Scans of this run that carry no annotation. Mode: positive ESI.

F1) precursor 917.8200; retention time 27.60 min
(317.1707,120),(319.3539,106),(321.3253,115),(442.6722,113),(452.7514,83)
(527.4708,139),(567.4297,98),(599.2175,130),(601.5045,157),(604.6500,95)
(613.5912,90),(617.5505,105),(619.4954,203),(635.5094,124),(663.7247,94)
(671.4713,101),(755.8954,118),(800.9650,124),(843.7365,165),(857.0981,123)
(857.8463,283),(858.9185,90),(871.7465,89),(882.7876,137),(885.5330,242)
(899.1827,593),(899.9393,999),(900.8194,154)

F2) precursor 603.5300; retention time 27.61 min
(135.0260,132),(149.0454,133),(151.0620,59),(163.0931,99),(165.1031,56)
(175.1193,51),(177.1092,68),(245.2065,87),(246.2373,64),(247.2106,265)
(263.2112,246),(264.2432,164),(265.2086,999),(266.2293,173),(319.2484,329)
(320.2558,255),(321.2549,225),(338.2346,47),(339.2615,265),(340.2619,85)
(341.2647,61),(510.4393,76),(511.5246,46),(528.4792,215),(529.4528,222)
(546.4525,232),(547.4739,123),(584.4699,63)

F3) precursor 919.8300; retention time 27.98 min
(345.1902,89),(347.2945,108),(553.5649,90),(577.4350,318),(579.0441,146)
(580.4105,128),(606.4287,148),(617.5710,90),(636.6844,183),(672.5678,124)
(675.4711,116),(686.6780,110),(734.4768,127),(773.7308,97),(781.7043,111)
(788.8379,96),(796.6248,110),(815.7098,114),(825.0116,92),(831.4670,116)
(833.0585,134),(859.5782,287),(861.8497,201),(883.8107,212),(884.8771,114)
(900.9392,206),(901.9019,999),(902.9357,184)

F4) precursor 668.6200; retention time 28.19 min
(369.3159,511),(370.2820,999),(371.2859,636),(650.3718,60),(651.5943,88)

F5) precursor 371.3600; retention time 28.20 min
(135.0862,331),(136.0720,281),(147.0838,325),(148.0290,280),(149.0671,322)
(161.0861,435),(162.0566,402),(175.0859,326),(176.0939,303),(189.1241,341)
(190.1082,369),(203.1223,333),(204.1512,389),(216.1690,552),(230.1277,411)
(234.1997,420),(243.1899,452),(244.1747,999),(245.1768,344),(248.2051,294)
(257.2650,262),(258.2185,636),(259.2116,487),(260.1942,692),(261.2538,304)
(274.2240,594),(288.2547,669),(314.3290,264)

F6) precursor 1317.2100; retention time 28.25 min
(676.6721,76),(749.2620,73),(942.4224,66),(977.1606,92),(977.8879,99)
(1086.7545,78),(1137.1675,78),(1161.9362,105),(1186.0519,89),(1196.8638,77)
(1202.9398,114),(1227.2778,78),(1229.4731,97),(1238.7750,68),(1256.6329,121)
(1257.2885,196),(1258.1855,96),(1263.5901,140),(1264.5416,158),(1271.2383,126)
(1273.1871,122),(1275.3320,234),(1278.8724,104),(1288.3440,84),(1289.4579,167)
(1298.7710,655),(1299.6841,999),(1300.2993,116)

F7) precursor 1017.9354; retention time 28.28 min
(243.0930,25),(259.1851,21),(287.1802,23),(369.2479,999),(493.4397,67)
(565.3694,62),(647.4869,244),(649.4772,521),(661.5061,25),(729.5419,41)
(737.5764,24)

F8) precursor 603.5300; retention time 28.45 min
(134.9890,103),(137.0063,27),(149.0318,94),(151.0269,45),(153.0659,23)
(163.0682,54),(165.0591,47),(177.0851,42),(191.0788,27),(245.1324,40)
(247.1526,262),(263.1535,81),(265.1667,999),(267.1362,21),(319.1927,114)
(321.2082,197),(323.2488,33),(337.2602,20),(339.1937,316),(341.2158,56)
(511.3993,34),(529.4208,185),(547.4025,57),(585.4090,40)

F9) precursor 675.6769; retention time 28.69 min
(163.1066,32),(179.1934,23),(305.1931,725),(306.2234,999),(307.2101,293)
(312.2547,22),(349.0837,25),(365.2819,101),(369.2849,897),(389.3326,22)
(393.3882,28),(517.2717,32),(537.3054,25),(543.3810,31),(553.5024,23)
(578.4761,25),(601.3914,27),(603.6171,29),(615.4299,27),(617.4763,62)
(618.9644,40),(629.4450,22),(631.6583,55),(638.7547,24),(643.5186,27)
(657.4587,310),(658.4429,159),(667.2426,25)

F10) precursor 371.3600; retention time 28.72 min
(135.0313,308),(136.0430,270),(147.0337,309),(149.0453,254),(161.0712,387)
(162.0657,373),(175.0920,277),(176.0633,243),(189.0637,301),(190.1068,353)
(203.1552,292),(204.1211,364),(215.1403,276),(216.1208,417),(220.1086,252)
(230.1401,333),(234.1974,299),(243.1411,378),(244.1541,999),(245.1600,310)
(257.1878,234),(258.1534,498),(259.1823,390),(260.1874,572),(261.2190,248)
(274.1908,510),(288.2361,597),(314.3478,237)

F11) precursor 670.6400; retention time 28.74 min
(303.1704,535),(307.1914,70),(326.0097,73),(345.2990,89),(355.2220,148)
(368.0021,111),(369.2682,240),(370.3546,583),(371.3705,862),(414.2028,176)
(482.9929,160),(497.6682,89),(501.6779,91),(538.0858,97),(539.2654,76)
(544.6125,82),(555.4716,69),(574.1064,77),(583.3611,160),(594.4545,111)
(604.4623,87),(610.4197,126),(612.0545,71),(612.6581,185),(639.4315,131)
(652.4893,999),(653.4378,548),(654.3024,77)

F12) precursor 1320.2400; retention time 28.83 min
(361.3738,46),(713.5795,98),(929.8248,62),(939.9856,58),(952.8205,101)
(963.9152,76),(978.0500,65),(1035.6635,48),(1043.0212,83),(1052.1305,56)
(1075.0015,64),(1137.0955,53),(1204.3048,68),(1225.9424,107),(1246.0242,54)
(1258.3789,145),(1260.3323,138),(1261.5338,54),(1264.3047,68),(1267.9688,146)
(1270.4780,52),(1276.4797,81),(1279.1687,91),(1288.3402,153),(1301.4208,59)
(1302.4130,656),(1303.4662,193),(1320.2505,999)

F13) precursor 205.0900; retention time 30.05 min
(97.1322,66),(104.0705,244),(105.0736,117),(107.8652,67),(123.9403,74)
(126.0472,71),(149.1319,116),(155.8538,63),(163.1125,152),(205.0869,999)

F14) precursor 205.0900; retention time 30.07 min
(104.0134,231),(109.0290,71),(123.0161,29),(135.1706,67),(144.9230,127)
(149.0056,999),(161.0324,93),(163.1185,51),(163.9902,130),(188.8737,34)

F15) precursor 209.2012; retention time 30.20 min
(69.0566,22),(109.9686,37),(116.9672,34),(124.1006,46),(135.0401,45)
(139.0307,316),(149.0112,601),(152.1780,44),(153.1271,90),(163.0421,42)
(166.1346,132),(166.9908,386),(177.0844,40),(181.0802,121),(182.1719,458)
(191.0066,999),(192.1700,61)

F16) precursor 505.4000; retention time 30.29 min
(123.0065,91),(136.8524,126),(209.1429,120),(225.1207,136),(283.1703,118)
(285.1916,236),(297.1817,94),(345.1909,114),(357.1409,268),(359.1684,75)
(363.1419,86),(375.2503,92),(406.3688,81),(411.2094,79),(413.2629,73)
(417.2892,187),(418.3011,105),(431.1316,441),(445.3198,146),(447.1617,343)
(469.2841,135),(471.2833,93),(473.2737,82),(486.4073,99),(487.3969,999)
(488.3501,270),(496.8199,909),(497.4211,288)

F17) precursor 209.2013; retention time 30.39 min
(100.0768,130),(107.0389,36),(109.8939,25),(110.9200,21),(112.0259,21)
(112.9685,29),(124.0543,102),(127.0215,39),(135.0942,46),(139.0293,258)
(148.8789,861),(149.9277,138),(151.0288,190),(163.2094,53),(165.0498,45)
(166.9837,549),(169.8492,27),(173.1810,54),(181.2133,86),(182.1781,702)
(191.0813,999),(192.0798,81)

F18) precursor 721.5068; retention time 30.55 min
(309.1467,76),(349.0435,70),(387.2018,100),(403.2344,101),(461.1934,90)
(485.2109,65),(493.4387,90),(515.3351,70),(591.3668,96),(597.6685,69)
(632.6441,121),(633.6174,121),(634.5833,83),(639.4696,69),(647.6543,94)
(657.6424,64),(659.7125,65),(660.7928,148),(661.5778,209),(662.8033,158)
(663.6956,362),(675.5324,103),(685.5877,81),(689.4301,107),(690.7140,70)
(702.7293,547),(703.6498,999),(704.6923,120)

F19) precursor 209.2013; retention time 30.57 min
(97.0856,28),(100.1091,88),(110.0374,23),(111.0540,21),(121.1032,29)
(122.9412,63),(124.1236,41),(135.0823,61),(139.0339,408),(149.0334,548)
(149.9691,21),(152.0818,67),(153.0887,163),(164.0048,30),(177.0517,65)
(182.1179,554),(182.9556,24),(190.9981,999),(191.9152,71)

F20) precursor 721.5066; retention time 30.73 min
(295.2570,65),(357.0642,63),(359.2141,89),(373.0936,79),(387.1891,73)
(401.1760,66),(443.1229,79),(465.4311,96),(507.1218,68),(533.3599,65)
(535.6774,83),(591.5966,63),(617.2272,71),(632.6685,71),(633.5600,189)
(636.1942,219),(645.2761,70),(647.1681,212),(658.3790,107),(661.2296,438)
(662.4761,93),(663.4787,445),(664.5622,65),(686.9568,67),(689.6035,171)
(702.5045,463),(703.5414,999),(704.5012,265)

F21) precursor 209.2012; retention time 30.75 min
(100.1386,108),(108.9734,33),(110.0597,50),(112.8408,47),(124.1456,56)
(124.9939,25),(135.0553,29),(139.1147,378),(148.9230,814),(151.0323,126)
(152.1212,50),(153.0646,108),(159.1573,28),(163.1543,62),(167.0968,383)
(167.9270,25),(173.1886,23),(177.1187,78),(182.2342,581),(188.8007,20)
(190.9828,999),(192.0713,82)

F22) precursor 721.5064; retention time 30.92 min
(369.3246,38),(373.1220,56),(427.2709,42),(575.3288,38),(580.3458,60)
(590.6425,39),(627.2788,40),(629.1875,60),(633.3792,167),(634.5099,58)
(636.2772,101),(642.5081,43),(647.6368,78),(648.5557,42),(660.5770,54)
(661.4494,231),(662.4428,52),(663.4745,211),(664.6033,46),(675.5879,48)
(677.4767,56),(685.5840,102),(686.6359,43),(688.6286,49),(702.5936,190)
(703.5410,509),(704.4841,134),(721.5033,999)

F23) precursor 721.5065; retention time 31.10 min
(281.1160,85),(293.1139,81),(309.0669,76),(355.1624,68),(372.9548,87)
(387.1542,73),(443.2173,82),(519.1707,103),(533.4074,68),(591.2371,102)
(597.4175,90),(633.4454,143),(634.5679,93),(636.2798,128),(644.0294,115)
(647.3846,99),(659.6882,97),(660.8714,214),(661.5475,216),(662.6254,231)
(663.4034,432),(676.5590,115),(677.5793,72),(685.5734,74),(689.3179,178)
(702.5490,443),(703.5476,999),(704.4438,390)

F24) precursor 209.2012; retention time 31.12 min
(110.0420,24),(111.0575,35),(113.1190,31),(138.9782,288),(148.9564,668)
(151.1400,40),(151.9923,38),(153.1555,122),(163.0721,44),(166.1496,47)
(167.0550,286),(177.1558,69),(190.0168,80),(191.0038,999),(191.9752,55)

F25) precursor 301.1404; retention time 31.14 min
(101.0633,111),(112.1126,45),(135.1098,107),(136.9966,70),(138.9960,39)
(153.1850,55),(155.0188,137),(169.0378,36),(172.0987,51),(177.0811,42)
(187.0429,50),(209.9523,45),(211.1305,46),(213.1969,49),(217.9318,107)
(220.2468,36),(227.1632,123),(229.2869,72),(237.1057,78),(241.1733,407)
(243.2456,130),(245.0671,671),(253.2138,40),(254.1247,64),(268.7411,41)
(273.2833,59),(283.0924,999),(284.3037,141)

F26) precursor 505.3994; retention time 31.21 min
(122.9944,80),(196.9967,97),(209.0035,229),(211.1632,111),(269.1569,89)
(283.0986,292),(285.1462,222),(297.2019,189),(298.9794,171),(357.1428,393)
(371.3076,83),(413.2017,84),(417.1733,187),(431.1506,502),(445.2865,300)
(446.3686,76),(447.1306,330),(459.3676,93),(461.3258,113),(469.3152,160)
(471.1911,112),(473.3622,115),(486.7373,159),(487.4253,999),(488.4066,230)
(496.1605,125),(496.9987,986),(505.4065,639)

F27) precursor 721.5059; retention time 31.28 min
(357.2216,89),(371.2668,83),(373.2325,147),(387.2168,114),(403.2902,90)
(443.2177,113),(477.3143,119),(529.2385,81),(533.3470,115),(561.3394,119)
(591.4265,176),(597.5338,145),(633.5377,250),(636.3284,139),(643.4785,94)
(645.6696,81),(660.6225,215),(661.6958,359),(662.7765,172),(663.5779,566)
(675.5918,142),(677.8227,81),(685.0021,96),(686.1140,109),(687.3879,125)
(702.5981,371),(703.6431,999),(704.5567,292)

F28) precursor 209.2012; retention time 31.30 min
(96.9654,23),(100.0931,227),(109.0465,28),(113.0753,20),(123.0513,39)
(123.9201,55),(139.1059,369),(148.9915,882),(151.0775,85),(151.9490,58)
(153.0934,189),(163.1124,106),(165.2094,21),(167.0060,421),(167.9724,89)
(177.0724,73),(181.2266,110),(182.1383,438),(190.9677,999),(192.1898,67)

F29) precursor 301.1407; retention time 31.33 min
(96.9739,100),(115.1539,84),(122.9491,256),(129.9463,85),(139.0628,131)
(156.9104,128),(167.0755,109),(179.1628,82),(181.1118,115),(187.0955,151)
(189.1463,92),(195.0909,164),(205.1559,253),(213.0354,200),(214.2088,232)
(221.2545,109),(225.2532,80),(227.2898,141),(229.1636,82),(241.1505,615)
(245.1466,641),(255.1486,624),(259.2301,321),(265.1710,116),(268.8328,82)
(282.2747,169),(283.3158,999),(284.1474,328)

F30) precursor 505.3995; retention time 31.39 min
(137.0874,70),(193.0636,67),(197.0345,136),(208.9761,162),(211.0066,120)
(223.1475,67),(251.0891,60),(271.1296,71),(283.0963,244),(285.1386,129)
(291.0984,64),(297.1202,204),(323.2053,93),(357.0659,296),(375.3312,70)
(405.3344,73),(413.1245,124),(417.2213,202),(431.2471,362),(445.1934,317)
(447.1063,335),(469.4771,93),(471.2332,137),(486.7054,165),(487.3983,761)
(488.3820,273),(496.6820,999),(497.3366,346)

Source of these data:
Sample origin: Homo sapiens
Mass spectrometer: LTQ Velos ETD
Clinical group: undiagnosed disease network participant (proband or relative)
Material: blood plasma
Method: LC-MS/MS lipidomics positive mode
Data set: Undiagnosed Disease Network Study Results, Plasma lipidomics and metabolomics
